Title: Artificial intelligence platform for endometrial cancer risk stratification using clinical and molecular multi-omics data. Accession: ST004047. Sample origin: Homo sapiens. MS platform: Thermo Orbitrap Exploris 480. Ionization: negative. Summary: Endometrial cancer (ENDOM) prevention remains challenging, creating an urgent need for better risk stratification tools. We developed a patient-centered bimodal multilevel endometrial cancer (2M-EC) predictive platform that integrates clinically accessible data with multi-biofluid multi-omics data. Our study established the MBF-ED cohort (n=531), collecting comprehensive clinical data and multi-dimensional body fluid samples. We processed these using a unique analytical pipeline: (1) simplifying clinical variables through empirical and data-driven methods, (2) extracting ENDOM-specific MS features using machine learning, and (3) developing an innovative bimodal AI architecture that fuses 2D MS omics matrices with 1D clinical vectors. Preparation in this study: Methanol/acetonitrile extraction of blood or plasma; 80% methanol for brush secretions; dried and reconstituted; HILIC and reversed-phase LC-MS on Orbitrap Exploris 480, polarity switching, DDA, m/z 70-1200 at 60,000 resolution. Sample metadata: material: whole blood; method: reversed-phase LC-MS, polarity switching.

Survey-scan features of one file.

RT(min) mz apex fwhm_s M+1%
10.44 96.396 7.9e5 10 -
10.45 100.929 5.6e5 5 -
10.47 747.518 2.6e6 12 45
10.47 507.351 6.4e5 4 29
10.50 762.540 5.6e6 6 43
10.50 99.926 5.5e6 9 -
10.50 98.939 4.7e6 11 -
10.50 96.960 2.9e6 6 -
10.50 685.528 1.8e6 7 41
10.50 736.524 1.3e6 7 52
10.51 723.496 6.6e5 9 49
10.52 759.565 1.4e6 7 50
10.53 773.533 2.8e6 9 40
10.53 764.519 1.4e6 4 48
10.54 115.077 4.1e6 4 -
10.54 738.506 2.0e6 4 55
10.55 116.921 4.8e6 21 -
10.55 772.528 2.2e6 4 -
10.55 913.580 1.2e6 7 51
10.55 895.579 5.8e5 6 65
10.56 99.926 5.5e6 6 13
10.56 96.960 3.5e6 3 -
10.56 746.513 2.6e6 5 -
10.56 113.926 2.3e6 7 -
10.56 792.554 2.1e6 13 46
10.57 115.076 4.8e6 3 -
10.57 866.590 3.6e6 13 50
10.57 395.389 2.8e6 5 27
10.57 391.358 1.7e6 9 31
10.57 121.029 1.7e6 12 -
10.59 561.489 2.1e6 11 40
10.60 199.170 8.8e5 54 -
10.61 93.729 1.1e6 11 -
10.61 100.936 1.1e6 9 -
10.63 114.934 1.3e6 19 -
10.63 940.537 9.3e5 11 -
10.64 98.939 4.5e6 3 -
10.64 96.960 3.2e6 7 -
10.64 121.029 2.0e6 3 -
10.65 383.353 9.8e5 6 -
10.65 744.554 6.6e5 10 56
10.65 171.139 5.8e5 13 -
10.66 816.530 3.0e6 11 -
10.66 93.398 7.5e5 11 -
10.66 941.540 5.9e5 12 46
10.67 115.076 6.3e6 11 10
10.70 99.926 5.7e6 10 8
10.70 353.342 5.3e6 5 23
10.70 113.926 2.2e6 7 -
10.70 204.940 2.0e6 57 -
10.70 94.981 1.9e6 9 -
10.70 881.518 1.5e6 5 52
10.70 760.512 1.1e6 8 44
10.70 203.941 9.1e5 56 -
10.71 98.939 4.5e6 9 -
10.71 100.938 6.2e5 14 -
10.72 786.529 2.9e6 7 46
10.72 202.940 1.4e6 93 -
10.72 114.934 1.3e6 7 -
10.72 100.937 1.1e6 22 -
10.72 200.940 9.0e5 18 -
10.72 118.993 6.0e5 48 -
10.73 136.892 2.7e6 6 -
10.73 740.524 1.1e6 7 37
10.73 180.860 1.0e6 5 -
10.73 135.895 9.3e5 7 -
10.73 212.850 8.8e5 5 -
10.73 95.976 8.5e5 5 -
10.73 852.574 7.9e5 11 62
10.73 178.859 6.8e5 6 -
10.73 174.861 6.6e5 6 -
10.73 177.860 6.2e5 5 -
10.74 161.914 5.0e6 7 -
10.74 205.878 8.3e5 5 -
10.74 162.914 6.8e5 6 -
10.74 210.849 6.1e5 6 -
10.75 207.878 1.1e6 5 -
10.75 204.879 7.4e5 5 -
10.75 201.880 6.9e5 5 -
10.76 239.085 5.5e6 3 21
10.76 826.560 5.0e6 11 51
10.76 246.075 2.3e6 3 22
10.76 266.018 2.0e6 4 18
10.76 200.859 1.8e6 6 -
10.76 369.006 1.6e6 3 -
10.76 469.544 1.4e6 3 41
10.76 231.059 1.3e6 3 -
10.76 259.010 1.3e6 3 25
10.76 239.076 1.2e6 3 26
10.76 279.614 1.1e6 4 29
10.76 449.131 9.7e5 5 -
10.76 232.059 8.8e5 5 -
10.76 300.039 8.3e5 4 -
10.76 359.990 7.8e5 5 -
10.76 850.559 7.7e5 7 -
10.76 288.620 5.7e5 3 -
10.76 351.163 5.5e5 3 -
10.76 245.067 5.5e5 5 -
10.77 248.080 4.1e6 3 28
10.77 252.364 3.5e6 3 24
10.77 172.998 3.0e6 3 -
10.77 348.998 2.8e6 4 20
10.77 215.012 1.9e6 3 38
10.77 568.606 1.6e6 3 29
10.77 225.059 1.3e6 4 33
10.77 342.000 1.3e6 7 -
10.77 225.070 1.3e6 3 -
10.77 173.995 1.2e6 3 -
10.77 391.009 1.2e6 3 -
10.77 489.055 1.1e6 4 -
10.77 481.058 9.7e5 3 -
10.77 505.069 9.0e5 4 43
10.77 241.072 8.7e5 3 -
10.77 352.997 8.6e5 4 -
10.77 173.496 8.3e5 3 -
10.77 254.623 8.1e5 5 34
10.77 280.622 7.8e5 3 -
10.77 128.035 7.2e5 5 -
10.77 154.966 7.0e5 3 -
10.77 458.061 6.6e5 5 -
10.77 332.174 6.4e5 3 -
10.77 404.057 5.5e5 4 -
10.78 344.006 4.3e6 5 -
10.78 191.020 3.8e6 4 -
10.78 403.556 2.5e6 5 -
10.78 405.387 2.4e6 3 -
10.78 377.034 2.1e6 4 28
10.78 164.012 2.0e6 4 -
10.78 145.038 1.7e6 5 -
10.78 325.520 1.6e6 4 -
10.78 329.030 1.6e6 4 -
10.78 369.983 1.5e6 8 -
10.78 171.499 1.4e6 3 -
10.78 289.010 1.2e6 3 -
10.78 302.052 1.2e6 4 -
10.78 247.094 1.1e6 4 -
10.78 342.998 1.1e6 4 -
10.78 113.024 1.1e6 4 -
10.78 320.062 1.1e6 4 -
10.78 323.030 9.5e5 3 -
10.78 467.067 8.3e5 3 -
10.78 497.167 7.9e5 4 -
10.78 351.998 7.8e5 4 -
10.78 405.722 7.6e5 3 -
10.78 123.043 7.6e5 4 -
10.78 273.073 7.6e5 5 -
10.78 390.041 7.4e5 5 -
10.78 111.009 6.6e5 5 -
10.78 175.025 6.4e5 4 -
10.78 599.320 6.1e5 9 -
10.78 378.735 5.8e5 3 -
10.79 78.959 3.2e6 11 -
10.79 601.009 2.1e6 5 17
10.79 303.789 1.6e6 3 -
10.79 593.479 1.2e6 6 45
10.79 568.362 1.1e6 4 28
10.79 595.494 8.9e5 6 43
10.79 482.962 7.4e5 5 -
10.79 433.236 7.1e5 8 -
10.79 591.463 7.1e5 5 36
10.79 264.952 6.3e5 5 -
10.79 575.468 6.2e5 5 -
10.81 313.065 5.4e6 7 12
10.81 295.228 2.2e6 7 17
10.81 300.001 1.6e6 3 -
10.81 365.988 1.5e6 5 -
10.81 622.991 1.3e6 4 -
10.81 313.238 1.2e6 7 -
10.81 311.223 1.1e6 3 -
10.81 445.332 9.5e5 5 39
10.81 269.212 8.7e5 6 -
10.81 271.228 8.6e5 7 -
10.81 309.207 7.9e5 3 -
10.81 537.416 7.9e5 5 38
10.81 573.453 6.2e5 6 39
10.82 527.971 4.2e6 6 13
10.82 582.378 3.5e6 5 28
10.82 508.341 3.4e6 5 29
10.82 335.047 2.8e6 7 12
10.82 253.217 2.4e6 4 16
10.82 277.217 2.3e6 4 21
10.82 549.953 2.0e6 6 14
10.82 297.243 1.8e6 6 19
10.82 303.233 1.8e6 5 28
10.82 540.331 1.7e6 4 -
10.82 327.233 1.0e6 5 -
10.82 293.212 9.6e5 7 -
10.82 349.236 8.5e5 3 -
10.82 158.939 8.1e5 5 -
10.82 186.929 7.1e5 5 -
10.82 478.294 6.9e5 5 -
10.82 194.906 6.5e5 5 -
10.82 307.264 6.4e5 5 -
10.82 467.374 5.9e5 5 -
10.82 465.359 5.6e5 4 -
10.83 357.029 1.8e6 7 -
10.83 504.310 1.8e6 5 28
10.83 578.346 1.7e6 5 35
10.83 506.325 1.7e6 4 29
10.83 363.252 1.7e6 3 -
